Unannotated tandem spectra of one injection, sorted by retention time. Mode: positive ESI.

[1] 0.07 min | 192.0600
BEGIN PEAKS
87.0919|3
105.9634|5
107.9599|15
133.0655|4
149.0139|10
149.9979|4
151.0292|79
151.9507|3
167.0241|25
168.0081|19
169.0396|100
170.0072|12
170.0243|20
179.0351|5
END PEAKS

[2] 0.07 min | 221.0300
BEGIN PEAKS
84.9598|5
90.9768|4
121.9663|17
123.9641|5
154.0292|13
162.8258|4
171.0376|7
198.0185|100
END PEAKS

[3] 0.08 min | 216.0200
BEGIN PEAKS
102.9694|3
121.0284|4
148.9774|12
150.9758|4
157.0260|4
160.9778|4
162.9931|11
164.9906|7
193.0034|100
216.0180|4
END PEAKS

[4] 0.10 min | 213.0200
BEGIN PEAKS
84.9598|10
85.9080|4
85.9758|4
88.0759|19
102.9707|5
148.9771|26
149.9408|12
149.9610|18
162.9925|100
189.8808|10
193.0997|5
213.0204|42
END PEAKS

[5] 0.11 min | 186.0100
BEGIN PEAKS
62.9297|4
84.9601|25
123.9745|5
126.9379|5
133.0551|4
146.0201|6
162.9926|100
163.0190|4
163.9880|5
164.0306|17
167.9653|5
END PEAKS

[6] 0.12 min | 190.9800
BEGIN PEAKS
72.9375|5
90.9478|23
91.0835|4
105.9630|87
140.9906|15
148.1125|28
149.0137|19
149.9411|9
149.9509|5
149.9618|35
149.9978|22
151.0291|34
167.0240|21
167.9728|9
168.0080|100
169.0390|39
END PEAKS

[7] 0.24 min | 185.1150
BEGIN PEAKS
79.0474|3
84.9598|17
162.9927|77
167.9644|3
185.1148|100
END PEAKS

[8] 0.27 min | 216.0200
BEGIN PEAKS
80.9481|8
148.9772|11
157.0263|15
160.9771|6
162.9926|12
193.0034|100
194.0243|9
216.0193|6
END PEAKS

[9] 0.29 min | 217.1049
BEGIN PEAKS
57.0153|1
57.9568|1
80.9482|9
82.0811|1
90.9765|2
134.1798|1
148.9768|1
150.9766|2
157.0254|1
162.9931|2
193.0033|16
194.0071|2
194.0233|9
195.0013|17
217.1049|100
END PEAKS

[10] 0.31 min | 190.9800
BEGIN PEAKS
53.0256|3
55.0730|5
56.9057|4
80.0044|4
105.9631|100
148.1125|25
149.9412|6
149.9528|24
149.9975|10
151.0288|6
167.9635|9
168.0079|52
169.0399|12
178.7977|5
185.9297|5
END PEAKS

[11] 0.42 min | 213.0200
BEGIN PEAKS
84.9601|20
88.0760|9
148.9778|33
149.9409|23
149.9615|11
162.9928|100
172.9775|6
189.8807|6
191.0260|7
193.9299|5
213.0203|51
END PEAKS

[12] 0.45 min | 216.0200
BEGIN PEAKS
105.8566|3
148.9773|7
150.9753|6
151.9374|4
162.9929|13
164.9913|6
193.0033|100
194.0058|3
216.0196|12
END PEAKS

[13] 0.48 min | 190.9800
BEGIN PEAKS
90.9478|9
105.9630|100
110.9415|5
144.9980|5
148.1126|23
148.9774|5
149.0136|8
149.9406|16
149.9514|8
149.9615|21
149.9976|18
151.0294|22
167.0246|17
167.9634|16
168.0082|83
169.0400|28
END PEAKS

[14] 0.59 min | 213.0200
BEGIN PEAKS
69.8828|5
84.9599|23
87.0731|6
88.0760|7
119.9568|6
148.9771|40
149.9406|24
149.9606|8
162.9928|100
189.8813|10
195.0798|5
213.0195|52
END PEAKS

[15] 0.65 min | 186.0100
BEGIN PEAKS
61.0042|4
72.0065|3
84.9598|27
93.9218|4
102.9701|4
116.8668|5
121.9666|6
123.9737|5
124.1422|4
146.1001|4
162.9927|100
163.9884|20
164.0294|17
END PEAKS

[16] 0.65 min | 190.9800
BEGIN PEAKS
62.9396|4
63.9650|4
90.9483|7
105.9631|64
148.1125|29
149.0141|8
149.9416|10
149.9520|7
149.9627|10
149.9981|23
151.0297|24
167.0244|9
167.9511|5
167.9633|6
168.0082|100
169.0401|19
172.9538|8
END PEAKS

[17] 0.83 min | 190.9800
BEGIN PEAKS
51.0129|4
56.9646|4
90.9477|6
105.9631|98
148.1120|20
149.0132|7
149.9515|10
149.9616|22
149.9974|12
151.0290|20
166.9818|11
167.0242|8
167.9503|6
167.9631|23
168.0082|100
169.0405|25
172.9533|9
END PEAKS

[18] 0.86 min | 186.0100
BEGIN PEAKS
84.9597|41
121.9668|8
123.9739|6
162.9926|100
163.9882|19
164.0294|9
167.9633|5
END PEAKS

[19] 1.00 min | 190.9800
BEGIN PEAKS
90.9480|7
105.9630|86
148.1122|19
149.0136|9
149.9422|6
149.9523|9
149.9624|15
149.9977|19
151.0299|27
166.9815|6
167.0251|10
167.9629|6
168.0079|100
169.0400|25
181.9720|5
END PEAKS

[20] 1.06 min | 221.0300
BEGIN PEAKS
154.0287|11
186.0901|10
198.0185|100
END PEAKS

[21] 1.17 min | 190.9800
BEGIN PEAKS
52.0789|4
86.0600|5
90.9479|8
105.9629|100
109.9792|4
113.1224|5
148.1122|31
149.0132|10
149.9407|9
149.9514|11
149.9621|9
149.9974|21
151.0290|27
167.0241|6
168.0079|92
169.0396|20
END PEAKS

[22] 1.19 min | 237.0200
BEGIN PEAKS
51.0277|5
85.0011|7
104.0494|30
128.0553|7
142.0811|7
160.1625|7
185.9976|100
209.0141|14
214.0037|34
237.0182|8
END PEAKS

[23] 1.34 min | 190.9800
BEGIN PEAKS
58.9094|4
73.9558|4
76.0772|4
105.9630|100
140.9908|8
148.1118|24
148.9774|7
149.0132|7
149.9412|7
149.9520|17
149.9626|8
149.9976|29
151.0295|32
167.0244|11
167.9633|20
168.0079|92
169.0392|26
END PEAKS

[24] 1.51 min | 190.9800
BEGIN PEAKS
105.9629|100
113.0300|6
148.1119|23
149.9409|10
149.9522|18
149.9976|25
151.0292|24
167.0237|11
167.9630|8
168.0079|73
169.0400|24
END PEAKS

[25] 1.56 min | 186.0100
BEGIN PEAKS
62.9294|4
63.9957|4
84.9598|32
90.0019|4
121.9664|6
123.9741|6
162.9928|100
163.9884|9
164.0294|6
END PEAKS

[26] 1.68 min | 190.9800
BEGIN PEAKS
105.9629|81
148.1121|31
149.0130|8
149.9404|24
149.9530|22
149.9977|24
151.0292|35
166.9816|11
167.0240|23
168.0080|100
169.0392|13
END PEAKS

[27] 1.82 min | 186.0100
BEGIN PEAKS
58.0804|4
71.9018|4
84.9598|36
121.9660|5
123.9744|5
144.9695|4
162.9927|100
163.9289|4
163.9878|19
164.0301|7
END PEAKS

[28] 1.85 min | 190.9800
BEGIN PEAKS
80.0648|5
80.9968|6
105.9630|96
140.9901|7
148.1119|31
149.0128|11
149.9413|7
149.9524|10
149.9977|25
151.0290|28
166.9810|6
167.0236|24
167.9631|9
168.0080|100
169.0399|40
181.2003|6
END PEAKS

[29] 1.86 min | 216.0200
BEGIN PEAKS
133.9272|4
148.9780|10
151.9381|5
160.9781|5
162.9930|14
164.9918|11
193.0031|100
216.0196|6
END PEAKS

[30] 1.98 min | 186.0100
BEGIN PEAKS
84.9598|31
121.9658|13
162.9928|100
163.9878|23
164.0299|5
END PEAKS

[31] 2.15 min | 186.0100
BEGIN PEAKS
84.9597|21
121.9663|13
162.9927|100
163.9884|15
186.0094|4
END PEAKS

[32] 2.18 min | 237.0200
BEGIN PEAKS
104.0495|21
112.9421|5
185.9972|100
198.0190|5
209.0121|5
214.0029|35
214.8961|5
237.0201|8
END PEAKS

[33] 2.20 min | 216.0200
BEGIN PEAKS
133.9273|3
148.9770|11
150.9754|7
151.9371|4
157.0254|4
162.9921|15
164.9911|3
193.0032|100
216.0191|4
END PEAKS

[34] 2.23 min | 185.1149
BEGIN PEAKS
84.9597|49
102.0925|4
102.9702|4
108.0565|2
121.9660|6
143.9195|3
143.9966|7
144.9823|4
162.0073|3
162.9926|74
185.1147|100
END PEAKS

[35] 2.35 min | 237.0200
BEGIN PEAKS
104.0495|22
185.9973|100
195.9931|5
209.0141|9
214.0037|27
END PEAKS

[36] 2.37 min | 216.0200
BEGIN PEAKS
148.9772|12
150.9752|9
151.9377|12
160.9771|5
162.9923|5
164.9908|11
193.0033|100
216.0184|11
END PEAKS

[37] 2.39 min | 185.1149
BEGIN PEAKS
84.9598|14
102.9703|1
121.9662|5
143.9969|2
162.9927|31
185.1147|100
END PEAKS

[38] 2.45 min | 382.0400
BEGIN PEAKS
68.9245|7
106.8783|8
108.1226|7
200.7998|7
203.0113|9
213.1136|8
214.1211|32
235.0751|8
277.0494|94
295.0610|89
297.2321|9
310.3448|9
341.0125|84
342.7430|8
359.0234|100
END PEAKS

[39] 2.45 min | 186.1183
BEGIN PEAKS
77.9887|3
84.9599|8
88.0217|4
95.0602|5
119.8557|3
121.9661|41
132.0809|7
144.9821|7
162.9926|100
163.9873|30
164.0301|6
178.9157|4
182.2315|3
186.1181|55
END PEAKS

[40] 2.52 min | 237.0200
BEGIN PEAKS
77.0984|5
104.0493|18
146.8657|5
148.0716|5
167.9869|6
179.7906|5
185.9975|100
213.9218|5
214.0043|40
222.2610|5
228.0574|5
237.0196|8
END PEAKS

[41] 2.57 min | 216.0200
BEGIN PEAKS
83.0858|3
133.9273|5
134.0728|4
148.9776|6
150.9754|10
151.9378|11
152.9646|3
157.0265|7
160.9768|6
162.9927|13
164.9909|14
169.9618|3
193.0033|100
216.0187|3
END PEAKS

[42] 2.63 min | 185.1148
BEGIN PEAKS
84.9598|10
101.1156|1
102.9701|1
120.9649|1
120.9806|1
121.9662|5
143.9971|1
144.9823|1
162.0077|2
162.9928|23
185.1148|100
END PEAKS

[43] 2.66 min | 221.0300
BEGIN PEAKS
154.0287|11
156.9696|3
198.0184|100
END PEAKS

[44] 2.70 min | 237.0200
BEGIN PEAKS
104.0495|23
185.9973|100
204.9640|4
209.0133|14
214.0036|37
END PEAKS

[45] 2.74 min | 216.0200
BEGIN PEAKS
133.9268|3
134.0729|3
148.9769|11
150.9754|10
151.9379|7
152.9641|3
157.0263|3
162.9930|11
164.9912|11
193.0034|100
216.0191|8
END PEAKS

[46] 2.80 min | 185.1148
BEGIN PEAKS
62.9295|1
84.9598|10
102.9700|1
121.9664|7
143.9969|2
144.9820|1
162.0078|1
162.9927|23
185.1148|100
END PEAKS

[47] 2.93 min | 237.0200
BEGIN PEAKS
104.0497|18
121.9663|3
183.9820|4
185.9977|100
209.0137|5
214.0037|32
237.0194|9
END PEAKS

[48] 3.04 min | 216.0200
BEGIN PEAKS
83.0859|4
134.0732|9
134.9543|3
148.9773|13
150.9656|7
150.9757|8
151.9378|9
157.0261|3
162.9926|12
164.9910|11
165.9867|3
193.0034|100
216.0193|7
END PEAKS

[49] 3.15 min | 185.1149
BEGIN PEAKS
58.0655|1
62.9295|1
84.9599|10
102.9704|1
120.9651|1
121.9661|13
144.9819|3
161.9301|1
162.0068|2
162.9927|33
185.1149|100
END PEAKS

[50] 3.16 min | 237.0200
BEGIN PEAKS
84.9602|4
104.0498|25
164.2132|5
183.9817|6
185.9975|100
187.0006|4
209.0147|7
214.0048|28
END PEAKS

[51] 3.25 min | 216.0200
BEGIN PEAKS
83.0857|3
132.9548|4
133.9272|4
134.0731|9
148.9773|8
150.9650|4
150.9752|9
151.9377|9
157.0265|4
160.9774|9
162.9932|10
164.9912|13
193.0034|100
216.0190|9
END PEAKS

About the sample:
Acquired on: Q Exactive
Run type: standard
Method: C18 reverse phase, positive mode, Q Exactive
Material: standard mix
Title: CMI - SEED - Cecum Metabolomics
